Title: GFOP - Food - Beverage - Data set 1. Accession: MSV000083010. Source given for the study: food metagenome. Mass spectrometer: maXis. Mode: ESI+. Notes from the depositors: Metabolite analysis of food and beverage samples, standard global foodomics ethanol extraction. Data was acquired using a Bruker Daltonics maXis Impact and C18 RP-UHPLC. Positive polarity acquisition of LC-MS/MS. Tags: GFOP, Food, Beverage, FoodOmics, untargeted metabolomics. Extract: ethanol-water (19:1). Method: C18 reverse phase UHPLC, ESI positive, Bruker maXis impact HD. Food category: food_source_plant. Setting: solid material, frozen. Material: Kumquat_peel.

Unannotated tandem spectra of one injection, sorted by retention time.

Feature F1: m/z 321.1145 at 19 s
**> 60 %** 321.113
**5–25 %** 85.028 116.069 127.038 157.048 319.099
**≤ 5 %** 138.055 145.047

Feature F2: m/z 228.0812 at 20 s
**> 60 %** 154.049
**25–60 %** 110.059 138.054
**5–25 %** 80.050 126.054 136.075 138.090 164.070 180.065 210.076

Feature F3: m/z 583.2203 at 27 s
**> 60 %** 303.104
**5–25 %** 141.051 304.106
**≤ 5 %** 185.041

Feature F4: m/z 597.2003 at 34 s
**> 60 %** 303.104
**5–25 %** 304.107 315.107 317.083
**≤ 5 %** 141.050 305.109 318.086

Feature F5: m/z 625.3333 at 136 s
**> 60 %** 622.029
**25–60 %** 623.031
**5–25 %** 540.006
**≤ 5 %** 393.969 415.972 455.986 475.994 477.989 541.009 558.017

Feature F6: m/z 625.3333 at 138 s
**> 60 %** 622.029
**25–60 %** 623.032
**5–25 %** 477.989 540.006
**≤ 5 %** 393.969 413.977 455.984 475.993 541.010 558.016

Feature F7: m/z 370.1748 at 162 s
**> 60 %** 203.052
**25–60 %** 153.129 193.115
**5–25 %** 195.076 195.133 201.038

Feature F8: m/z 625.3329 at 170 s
**> 60 %** 622.029
**25–60 %** 623.032
**5–25 %** 477.989 540.006
**≤ 5 %** 393.969 455.987 475.993 541.008 558.017

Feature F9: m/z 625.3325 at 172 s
**> 60 %** 622.029
**25–60 %** 623.031
**5–25 %** 540.006
**≤ 5 %** 393.969 455.986 475.994 477.989 541.009 558.017

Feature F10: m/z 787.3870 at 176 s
**> 60 %** 549.280 729.345 787.386
**25–60 %** 183.112 505.291 550.283 730.347
**5–25 %** 155.117 567.291 731.354

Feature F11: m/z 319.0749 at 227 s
**> 60 %** 107.048
**25–60 %** 291.016
**5–25 %** 108.051 127.040 235.042 267.016 279.017 285.030 297.027 309.029

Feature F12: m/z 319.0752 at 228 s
**> 60 %** 107.048
**5–25 %** 98.976 235.043 249.005 261.009 267.014 279.015 291.014 297.027 309.026

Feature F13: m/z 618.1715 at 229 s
**> 60 %** 540.005
**25–60 %** 477.987 558.017 603.169
**5–25 %** 393.969 413.976 455.986 475.993 501.137 585.156

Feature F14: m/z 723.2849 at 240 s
**> 60 %** 441.188 665.242
**25–60 %** 203.051 485.177 621.251 666.246
**5–25 %** 442.191 622.259 667.247 723.283

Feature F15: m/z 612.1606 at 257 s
**> 60 %** 469.110
**25–60 %** 451.100
**5–25 %** 349.068 379.079 401.053 419.064 431.063 452.104 470.113 503.087

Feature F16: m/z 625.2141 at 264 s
**> 60 %** 622.029
**5–25 %** 477.989 540.006 623.032
**≤ 5 %** 315.086 393.971 455.988 475.994 541.008 558.017

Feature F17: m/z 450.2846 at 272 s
**> 60 %** 228.085
**25–60 %** 154.049
**5–25 %** 210.075 229.088 285.073
**≤ 5 %** 155.052 164.070 180.064 211.080 432.272

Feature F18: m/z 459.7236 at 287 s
**> 60 %** 459.723
**5–25 %** 304.138 315.669 353.666 360.671 396.196 410.207 445.725 446.221
**≤ 5 %** 389.184

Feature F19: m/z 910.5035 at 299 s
**> 60 %** 650.388 910.505
**25–60 %** 438.231 551.321
**5–25 %** 261.123 420.225 622.394 651.392 698.354 811.430

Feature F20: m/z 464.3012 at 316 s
**> 60 %** 228.086
**25–60 %** 154.049
**5–25 %** 210.076 229.087 432.276
**≤ 5 %** 138.055 164.070 180.064 192.063

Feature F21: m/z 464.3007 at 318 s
**> 60 %** 228.086
**25–60 %** 154.049
**5–25 %** 180.065 210.076 229.088
**≤ 5 %** 138.087 155.051 164.071 173.130 230.093

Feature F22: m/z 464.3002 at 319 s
**> 60 %** 228.086
**25–60 %** 154.049
**5–25 %** 210.075 229.089
**≤ 5 %** 138.090 155.053 164.070 180.064 432.276

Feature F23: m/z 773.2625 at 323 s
**> 60 %** 773.263
**5–25 %** 729.270 730.278
**≤ 5 %** 271.041 525.212 685.273 687.265 731.274

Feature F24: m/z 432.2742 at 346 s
**> 60 %** 154.048 228.086
**5–25 %** 180.065 210.075 229.090
**≤ 5 %** 126.053 138.053 138.090 155.053 164.068

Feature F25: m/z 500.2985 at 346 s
**> 60 %** 250.067
**25–60 %** 500.297
**5–25 %** 190.047 251.070 342.274 396.286
**≤ 5 %** 168.064 191.048 207.083 426.296

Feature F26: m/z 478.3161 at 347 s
**> 60 %** 228.085
**25–60 %** 154.049
**5–25 %** 210.075 229.089
**≤ 5 %** 155.052 180.063 432.271

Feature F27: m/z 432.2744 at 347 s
**> 60 %** 154.049 228.085
**5–25 %** 180.064 210.075 229.089
**≤ 5 %** 138.054 138.091 155.053 164.070 192.062

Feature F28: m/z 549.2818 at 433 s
**> 60 %** 549.283

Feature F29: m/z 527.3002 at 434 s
**> 60 %** 145.100 159.079 173.095 199.110 213.126 331.188 337.215 365.210 425.232
**25–60 %** 159.116

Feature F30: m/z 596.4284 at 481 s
**> 60 %** 537.393 596.426
**25–60 %** 493.327 538.396
**5–25 %** 83.052 201.161 215.139 319.241 417.314 494.331

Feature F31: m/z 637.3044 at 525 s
**> 60 %** 581.243
**25–60 %** 393.087 525.181 582.247 637.307
**5–25 %** 147.115 337.023 394.089 526.185 583.242

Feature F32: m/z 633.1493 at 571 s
**> 60 %** 633.149
**5–25 %** 223.061 225.060 286.010 299.059 301.057 355.069 356.069 357.067 361.027

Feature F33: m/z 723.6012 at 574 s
**> 60 %** 723.602

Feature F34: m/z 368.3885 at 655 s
**> 60 %** 368.391
**5–25 %** 88.076 325.328

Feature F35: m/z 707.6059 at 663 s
**> 60 %** 707.607
**≤ 5 %** 203.052 705.589

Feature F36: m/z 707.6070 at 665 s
**> 60 %** 707.606
**5–25 %** 705.589

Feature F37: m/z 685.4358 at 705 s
**> 60 %** 685.437
**≤ 5 %** 684.438

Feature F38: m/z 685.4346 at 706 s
**> 60 %** 685.435

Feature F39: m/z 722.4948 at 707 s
**> 60 %** 685.435
**25–60 %** 686.438
**5–25 %** 495.263 551.328 607.390 663.452
**≤ 5 %** 496.270 552.331 608.395 664.459

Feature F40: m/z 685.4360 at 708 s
**> 60 %** 685.435

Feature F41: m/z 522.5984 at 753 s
**> 60 %** 522.598
**5–25 %** 381.330
